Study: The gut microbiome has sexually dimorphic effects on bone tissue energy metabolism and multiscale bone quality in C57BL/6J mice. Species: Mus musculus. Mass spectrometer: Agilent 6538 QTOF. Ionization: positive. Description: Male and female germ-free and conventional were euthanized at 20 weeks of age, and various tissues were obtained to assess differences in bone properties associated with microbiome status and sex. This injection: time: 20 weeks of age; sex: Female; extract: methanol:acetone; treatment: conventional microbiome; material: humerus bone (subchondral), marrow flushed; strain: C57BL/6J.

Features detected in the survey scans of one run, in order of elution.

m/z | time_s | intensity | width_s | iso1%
840.557 | 312 | 3.4e3 | 27 | -
772.512 | 312 | 2.8e3 | 16 | -
371.320 | 314 | 6.0e3 | 7 | -
409.276 | 314 | 5.4e3 | 7 | -
834.519 | 314 | 5.2e3 | 22 | 65
393.302 | 314 | 5.1e3 | 7 | -
205.063 | 314 | 3.3e3 | 10 | -
860.524 | 314 | 2.8e3 | 16 | -
880.497 | 314 | 2.2e3 | 15 | -
838.542 | 315 | 4.8e3 | 15 | 59
114.088 | 315 | 3.0e3 | 35 | -
453.164 | 316 | 4.3e3 | 15 | -
199.985 | 316 | 3.4e3 | 27 | -
506.282 | 316 | 2.5e3 | 7 | -
124.264 | 318 | 4.5e3 | 27 | -
810.512 | 318 | 4.4e3 | 20 | -
577.512 | 318 | 2.9e3 | 12 | -
815.549 | 318 | 2.7e3 | 15 | 77
122.080 | 319 | 4.1e3 | 12 | -
856.500 | 319 | 2.6e3 | 16 | -
893.463 | 322 | 7.6e3 | 8 | 45
814.546 | 322 | 6.2e3 | 20 | -
580.357 | 322 | 5.6e3 | 8 | -
872.531 | 322 | 4.7e3 | 7 | -
900.558 | 322 | 2.9e3 | 5 | -
296.044 | 323 | 4.1e3 | 16 | -
245.133 | 323 | 2.1e3 | 12 | -
566.334 | 324 | 5.3e3 | 11 | -
156.100 | 324 | 5.1e3 | 7 | -
124.373 | 324 | 3.0e3 | 11 | -
784.506 | 324 | 2.3e3 | 10 | -
144.133 | 327 | 4.0e3 | 16 | -
359.084 | 327 | 3.1e3 | 8 | -
166.079 | 331 | 3.7e3 | 7 | -
452.306 | 333 | 5.7e3 | 10 | -
486.287 | 333 | 4.0e3 | 10 | -
112.050 | 333 | 3.7e3 | 14 | -
500.283 | 333 | 3.6e3 | 5 | -
490.321 | 333 | 3.3e3 | 7 | -
142.082 | 334 | 5.2e3 | 10 | -
510.289 | 334 | 4.2e3 | 7 | -
530.319 | 335 | 6.1e3 | 12 | -
570.247 | 335 | 4.5e3 | 10 | -
484.287 | 335 | 3.2e3 | 5 | -
361.269 | 337 | 6.0e3 | 10 | -
937.487 | 337 | 5.1e3 | 5 | -
385.267 | 337 | 3.9e3 | 10 | -
124.427 | 337 | 2.5e3 | 12 | -
272.178 | 339 | 6.9e3 | 8 | -
500.267 | 341 | 6.3e3 | 8 | -
341.299 | 341 | 6.2e3 | 11 | -
124.222 | 341 | 4.9e3 | 10 | -
124.377 | 341 | 3.3e3 | 10 | -
128.140 | 341 | 3.0e3 | 14 | -
124.260 | 344 | 4.4e3 | 10 | -
132.099 | 344 | 3.1e3 | 7 | -
542.254 | 344 | 2.9e3 | 7 | -
498.247 | 345 | 4.4e3 | 8 | -
313.269 | 345 | 4.0e3 | 10 | -
907.518 | 345 | 2.2e3 | 11 | -
931.514 | 346 | 5.7e3 | 20 | 59
124.268 | 346 | 4.6e3 | 12 | -
256.818 | 346 | 3.7e3 | 15 | -
933.527 | 346 | 3.6e3 | 18 | -
198.125 | 346 | 3.0e3 | 8 | -
887.552 | 348 | 5.5e3 | 20 | 58
164.925 | 348 | 4.5e3 | 57 | -
124.501 | 348 | 2.2e3 | 7 | -
506.306 | 349 | 3.4e3 | 7 | -
491.786 | 350 | 6.0e3 | 7 | -
965.537 | 350 | 5.0e3 | 7 | -
493.105 | 350 | 4.7e3 | 15 | -
122.068 | 350 | 3.0e3 | 15 | -
885.536 | 352 | 3.5e3 | 12 | -
490.321 | 352 | 3.4e3 | 7 | -
131.927 | 352 | 3.1e3 | 11 | -
553.079 | 353 | 5.1e3 | 15 | -
395.097 | 353 | 4.7e3 | 14 | -
122.080 | 353 | 3.3e3 | 8 | -
611.039 | 353 | 3.0e3 | 7 | -
124.439 | 353 | 2.6e3 | 14 | -
124.191 | 354 | 6.6e3 | 31 | -
489.113 | 354 | 6.6e3 | 16 | -
462.286 | 354 | 3.7e3 | 7 | -
124.342 | 354 | 3.7e3 | 14 | -
120.907 | 354 | 3.4e3 | 18 | -
901.534 | 354 | 2.2e3 | 5 | -
124.512 | 354 | 2.2e3 | 18 | -
511.098 | 356 | 5.3e3 | 11 | -
852.538 | 359 | 5.0e3 | 5 | -
139.117 | 359 | 4.9e3 | 40 | -
548.101 | 359 | 3.6e3 | 14 | -
124.241 | 360 | 5.1e3 | 19 | -
496.215 | 360 | 5.1e3 | 14 | -
135.923 | 361 | 7.2e3 | 35 | -
102.951 | 361 | 5.8e3 | 15 | -
886.501 | 361 | 5.1e3 | 5 | -
814.556 | 363 | 6.7e3 | 8 | -
824.642 | 364 | 6.5e3 | 7 | -
862.498 | 364 | 5.4e3 | 5 | -
